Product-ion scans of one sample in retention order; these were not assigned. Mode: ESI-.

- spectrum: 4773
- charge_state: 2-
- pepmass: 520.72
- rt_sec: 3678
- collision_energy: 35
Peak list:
184.99 = 6, 393.22 = 9, 407.37 = 5, 423.47 = 6, 426.95 = 5
436.74 = 8, 446.19 = 12, 447.16 = 4, 457.31 = 8, 458.06 = 11
463.40 = 8, 474.29 = 36, 474.99 = 11, 477.09 = 7, 482.03 = 25
482.83 = 19, 484.13 = 100, 502.24 = 8, 503.31 = 7, 511.45 = 6

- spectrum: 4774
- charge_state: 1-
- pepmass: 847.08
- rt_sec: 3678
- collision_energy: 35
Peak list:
460.50 = 25, 568.86 = 21, 594.95 = 13, 676.34 = 9, 682.89 = 39
721.88 = 10, 750.55 = 10, 766.55 = 12, 778.90 = 20, 800.66 = 74
801.47 = 14, 802.62 = 44, 810.44 = 10, 828.53 = 100, 829.34 = 16
838.93 = 28

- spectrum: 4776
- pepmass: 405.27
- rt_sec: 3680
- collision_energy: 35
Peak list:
341.43 = 13, 359.24 = 100, 382.93 = 4, 387.35 = 8

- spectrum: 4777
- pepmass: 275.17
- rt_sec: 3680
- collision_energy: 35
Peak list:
257.16 = 100

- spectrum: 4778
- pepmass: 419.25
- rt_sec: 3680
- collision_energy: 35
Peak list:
215.02 = 5, 261.33 = 4, 287.00 = 4, 304.91 = 6, 337.19 = 5
345.14 = 5, 351.23 = 8, 355.35 = 69, 356.98 = 6, 372.79 = 35
373.39 = 100, 374.82 = 23, 376.36 = 10, 383.22 = 11, 401.14 = 26
402.06 = 4

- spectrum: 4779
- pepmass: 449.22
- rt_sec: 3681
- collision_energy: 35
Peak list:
211.07 = 14, 226.83 = 13, 265.95 = 5, 275.10 = 14, 293.11 = 9
355.55 = 13, 381.21 = 27, 385.22 = 33, 389.25 = 8, 403.16 = 92
405.19 = 27, 412.22 = 21, 413.33 = 100, 414.20 = 64, 430.90 = 64
431.52 = 9, 448.92 = 20

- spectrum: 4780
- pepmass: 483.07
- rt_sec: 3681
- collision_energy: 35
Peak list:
166.24 = 21, 255.40 = 10, 268.33 = 4, 279.32 = 5, 311.16 = 23
315.11 = 4, 319.57 = 12, 337.24 = 6, 375.02 = 9, 400.38 = 7
403.39 = 28, 415.41 = 10, 418.49 = 15, 426.21 = 9, 427.35 = 8
436.59 = 45, 437.38 = 23, 439.03 = 5, 445.01 = 17, 446.32 = 15
447.41 = 12, 451.04 = 6, 456.31 = 9, 457.22 = 11, 464.88 = 100
466.01 = 21, 483.08 = 26

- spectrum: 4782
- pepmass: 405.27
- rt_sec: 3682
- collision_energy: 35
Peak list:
341.38 = 19, 359.24 = 100, 361.36 = 5, 370.02 = 6, 387.38 = 18

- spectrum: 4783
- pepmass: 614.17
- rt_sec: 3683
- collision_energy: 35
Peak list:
336.21 = 10, 404.24 = 14, 464.41 = 7, 469.60 = 7, 493.15 = 17
495.89 = 36, 527.02 = 20, 542.06 = 5, 543.73 = 14, 545.79 = 10
553.33 = 12, 564.22 = 24, 568.49 = 100, 577.08 = 27, 577.81 = 7
591.88 = 6, 596.00 = 36, 596.75 = 9, 598.03 = 6, 604.69 = 26

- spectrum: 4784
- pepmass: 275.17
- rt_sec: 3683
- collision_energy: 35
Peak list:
257.27 = 100

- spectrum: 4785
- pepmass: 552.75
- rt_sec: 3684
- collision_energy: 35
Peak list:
220.93 = 12, 221.83 = 62, 222.79 = 4, 338.31 = 5, 399.87 = 7
406.30 = 8, 420.42 = 9, 438.62 = 11, 439.36 = 5, 448.39 = 9
454.23 = 8, 456.24 = 100, 457.00 = 14, 460.06 = 10, 478.06 = 6
479.07 = 6, 487.97 = 4, 506.63 = 33, 510.96 = 11, 511.74 = 11
514.65 = 12, 516.46 = 16, 525.08 = 7, 534.82 = 11, 535.72 = 11
538.77 = 5, 552.71 = 11

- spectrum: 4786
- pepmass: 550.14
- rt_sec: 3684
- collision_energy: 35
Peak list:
201.94 = 24, 219.87 = 96, 311.52 = 4, 454.34 = 100, 504.24 = 20
505.97 = 6, 514.15 = 99, 532.19 = 21, 532.95 = 7, 549.79 = 4

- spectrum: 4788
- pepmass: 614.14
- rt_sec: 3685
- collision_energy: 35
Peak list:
252.09 = 11, 339.93 = 40, 394.69 = 21, 517.39 = 20, 518.62 = 33
522.16 = 32, 528.51 = 62, 538.08 = 51, 541.39 = 21, 542.38 = 9
545.88 = 13, 567.26 = 49, 569.91 = 39, 570.98 = 23, 576.97 = 27
577.62 = 29, 578.71 = 100, 587.70 = 5, 594.39 = 38, 595.55 = 82
596.28 = 43, 598.23 = 44

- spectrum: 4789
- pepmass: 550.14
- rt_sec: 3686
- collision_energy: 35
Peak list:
201.89 = 10, 219.97 = 30, 412.33 = 7, 419.13 = 5, 454.37 = 100
514.09 = 15, 518.96 = 10, 532.67 = 28, 549.88 = 7

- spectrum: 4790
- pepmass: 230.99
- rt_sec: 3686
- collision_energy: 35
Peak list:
127.12 = 14, 169.00 = 30, 171.02 = 67, 184.93 = 78, 187.11 = 31
191.14 = 59, 213.10 = 100, 214.79 = 5, 231.11 = 7

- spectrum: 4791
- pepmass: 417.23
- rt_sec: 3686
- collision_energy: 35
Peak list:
130.92 = 11, 169.25 = 5, 185.09 = 13, 217.14 = 16, 243.22 = 8
253.16 = 5, 258.96 = 5, 261.19 = 10, 313.26 = 5, 319.35 = 11
333.12 = 4, 335.47 = 4, 342.70 = 12, 345.45 = 11, 353.33 = 100
362.27 = 4, 371.19 = 67, 373.37 = 25, 375.27 = 11, 380.99 = 12
399.17 = 54, 400.15 = 5, 414.69 = 5

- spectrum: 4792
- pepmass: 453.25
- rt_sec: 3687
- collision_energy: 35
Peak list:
325.09 = 6, 365.15 = 8, 377.43 = 4, 407.26 = 100, 408.16 = 10
410.01 = 18, 434.76 = 29, 435.60 = 11

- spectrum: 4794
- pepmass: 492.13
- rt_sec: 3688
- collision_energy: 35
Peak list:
407.13 = 5, 445.43 = 26, 446.44 = 10, 454.28 = 42, 455.46 = 34
456.30 = 100, 473.91 = 8

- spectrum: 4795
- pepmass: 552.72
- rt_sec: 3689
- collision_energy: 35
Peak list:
204.02 = 9, 221.79 = 64, 295.16 = 4, 337.01 = 5, 454.12 = 8
456.33 = 100, 457.37 = 23, 462.64 = 11, 506.68 = 16, 507.32 = 23
509.62 = 14, 513.79 = 5, 516.02 = 20, 534.14 = 33, 535.03 = 5
552.95 = 5

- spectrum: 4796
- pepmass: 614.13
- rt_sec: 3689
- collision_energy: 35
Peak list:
230.22 = 32, 233.17 = 7, 236.99 = 40, 281.88 = 10, 360.18 = 46
476.00 = 20, 489.70 = 9, 497.16 = 20, 499.68 = 100, 540.98 = 18
546.22 = 71, 550.02 = 18, 551.14 = 5, 555.37 = 35, 556.95 = 33
567.87 = 16, 570.32 = 18, 571.10 = 63, 576.19 = 8, 579.48 = 25
584.02 = 59, 585.45 = 21, 593.57 = 39, 595.32 = 29, 595.96 = 16
597.03 = 29, 599.25 = 13, 606.37 = 18

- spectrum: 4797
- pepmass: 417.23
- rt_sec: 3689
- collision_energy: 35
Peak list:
162.83 = 6, 178.94 = 5, 321.18 = 6, 331.88 = 6, 335.42 = 12
336.38 = 5, 345.14 = 16, 348.78 = 9, 353.31 = 100, 369.06 = 9
370.71 = 7, 371.34 = 60, 373.30 = 18, 381.26 = 12, 395.21 = 10
399.02 = 29, 409.51 = 5

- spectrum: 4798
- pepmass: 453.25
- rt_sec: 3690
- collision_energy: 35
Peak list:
200.83 = 7, 302.19 = 6, 335.42 = 5, 407.43 = 100, 409.98 = 5
415.13 = 11, 416.06 = 4, 417.26 = 4, 418.25 = 8, 432.60 = 5
435.26 = 8, 439.27 = 6

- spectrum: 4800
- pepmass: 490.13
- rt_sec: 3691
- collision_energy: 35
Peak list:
454.19 = 100

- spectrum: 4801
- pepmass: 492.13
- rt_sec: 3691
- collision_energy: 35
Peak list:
406.98 = 6, 445.33 = 17, 446.35 = 12, 454.28 = 42, 455.37 = 28
456.30 = 100, 473.94 = 4

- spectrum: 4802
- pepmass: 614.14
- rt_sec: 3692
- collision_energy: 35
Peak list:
198.78 = 8, 311.15 = 11, 475.93 = 13, 506.19 = 8, 511.75 = 14
516.24 = 14, 517.89 = 16, 525.16 = 25, 529.28 = 21, 542.80 = 4
556.05 = 18, 568.04 = 13, 570.74 = 25, 578.28 = 15, 579.01 = 8
582.13 = 46, 583.63 = 11, 591.56 = 12, 596.20 = 100, 604.94 = 37
605.81 = 36

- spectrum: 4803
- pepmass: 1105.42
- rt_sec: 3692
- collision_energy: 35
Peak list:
894.35 = 38, 913.67 = 34, 1051.16 = 81, 1061.25 = 29, 1081.79 = 100
1086.10 = 39, 1087.76 = 26

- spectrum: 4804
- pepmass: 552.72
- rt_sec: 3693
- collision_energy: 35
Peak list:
166.82 = 5, 203.94 = 13, 221.87 = 59, 367.17 = 6, 407.88 = 4
418.46 = 4, 455.36 = 6, 456.36 = 100, 457.25 = 9, 458.40 = 7
464.96 = 5, 470.34 = 4, 473.57 = 8, 485.54 = 8, 494.70 = 6
506.36 = 39, 513.64 = 14, 514.50 = 12, 516.27 = 22, 517.43 = 13
534.28 = 5, 534.92 = 5, 543.44 = 5, 552.73 = 7

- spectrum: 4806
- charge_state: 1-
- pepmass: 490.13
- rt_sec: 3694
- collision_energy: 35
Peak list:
443.62 = 6, 454.28 = 100

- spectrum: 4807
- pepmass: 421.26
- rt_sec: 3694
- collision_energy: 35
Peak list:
323.35 = 4, 339.48 = 6, 341.20 = 4, 348.12 = 7, 357.30 = 33
375.26 = 100, 377.26 = 6, 383.52 = 9, 385.12 = 9, 402.99 = 8
403.79 = 7, 405.51 = 6, 411.91 = 4

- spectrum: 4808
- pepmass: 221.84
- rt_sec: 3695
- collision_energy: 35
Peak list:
177.92 = 6, 203.70 = 100, 205.06 = 7, 221.87 = 5

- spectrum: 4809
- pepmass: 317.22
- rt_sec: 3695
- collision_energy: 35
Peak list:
255.21 = 5, 281.19 = 6, 299.26 = 100

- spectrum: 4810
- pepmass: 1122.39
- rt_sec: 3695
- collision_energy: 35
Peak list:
976.90 = 86, 1095.52 = 58, 1103.90 = 100, 1122.35 = 46

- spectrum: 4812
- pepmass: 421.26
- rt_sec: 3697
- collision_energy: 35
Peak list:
199.00 = 6, 208.99 = 5, 308.18 = 7, 321.13 = 5, 325.31 = 23
329.33 = 8, 339.21 = 19, 341.20 = 9, 343.61 = 5, 347.16 = 6
357.31 = 100, 359.35 = 12, 364.28 = 5, 375.29 = 92, 377.07 = 19
385.17 = 10, 386.31 = 18, 402.55 = 11, 403.17 = 23, 415.46 = 4

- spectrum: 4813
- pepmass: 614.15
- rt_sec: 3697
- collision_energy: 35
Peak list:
204.42 = 11, 220.95 = 35, 367.30 = 20, 441.79 = 12, 466.06 = 14
468.11 = 13, 504.82 = 67, 522.05 = 31, 546.36 = 36, 552.54 = 15
560.41 = 29, 568.44 = 23, 569.50 = 11, 572.89 = 36, 574.14 = 25
576.19 = 68, 577.94 = 22, 590.70 = 18, 593.22 = 100, 594.26 = 39
595.97 = 94

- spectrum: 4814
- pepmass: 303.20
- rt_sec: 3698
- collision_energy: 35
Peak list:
285.23 = 100, 287.26 = 4

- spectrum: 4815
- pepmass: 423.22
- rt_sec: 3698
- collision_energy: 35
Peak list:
161.07 = 17, 162.80 = 9, 180.25 = 18, 250.99 = 23, 259.00 = 10
288.99 = 5, 294.99 = 7, 327.22 = 43, 332.04 = 12, 333.74 = 45
334.41 = 11, 341.42 = 26, 343.68 = 28, 359.32 = 84, 360.31 = 6
363.33 = 15, 365.35 = 22, 377.00 = 46, 379.30 = 100, 382.98 = 23
384.96 = 8, 387.21 = 88, 388.12 = 74, 393.21 = 26, 395.20 = 4
397.39 = 10, 404.37 = 44, 405.11 = 39, 406.02 = 37

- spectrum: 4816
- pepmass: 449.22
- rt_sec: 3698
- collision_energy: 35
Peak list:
148.85 = 13, 188.83 = 7, 251.30 = 10, 263.21 = 5, 305.36 = 7
309.63 = 6, 343.32 = 4, 349.44 = 8, 353.32 = 6, 359.95 = 7
362.27 = 9, 363.15 = 10, 364.94 = 6, 369.33 = 5, 377.18 = 30
403.15 = 100, 404.06 = 13, 412.15 = 26, 413.26 = 25, 414.08 = 12
420.50 = 11, 429.14 = 6, 430.66 = 15, 431.55 = 26, 449.30 = 27

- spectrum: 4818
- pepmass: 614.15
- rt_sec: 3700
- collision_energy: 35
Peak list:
260.42 = 19, 363.20 = 44, 427.41 = 28, 446.82 = 27, 469.35 = 60
484.23 = 6, 497.68 = 22, 518.17 = 13, 523.75 = 15, 526.34 = 51
546.45 = 12, 549.82 = 7, 550.52 = 11, 568.06 = 40, 569.20 = 5
569.93 = 45, 571.35 = 5, 578.02 = 29, 590.38 = 36, 596.07 = 100

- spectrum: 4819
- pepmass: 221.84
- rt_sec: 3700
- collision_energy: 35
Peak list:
177.07 = 8, 178.08 = 10, 185.90 = 6, 203.89 = 100, 204.99 = 20
221.96 = 9

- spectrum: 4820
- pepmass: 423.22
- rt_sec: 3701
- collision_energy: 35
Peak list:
123.14 = 5, 229.25 = 19, 255.43 = 9, 286.90 = 8, 293.27 = 28
327.39 = 7, 351.67 = 4, 352.34 = 9, 355.23 = 20, 359.28 = 4
369.37 = 12, 373.27 = 7, 377.24 = 100, 379.17 = 74, 380.04 = 33
386.25 = 92, 387.13 = 7, 388.13 = 34, 389.39 = 35, 394.91 = 8
403.29 = 8, 404.93 = 63, 405.80 = 57, 406.59 = 9, 408.20 = 26
423.04 = 41

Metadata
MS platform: LTQ-FT (Thermo Fisher Scientific)
Run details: blank or medium control
Dataset: LC-MS analysis of parsley
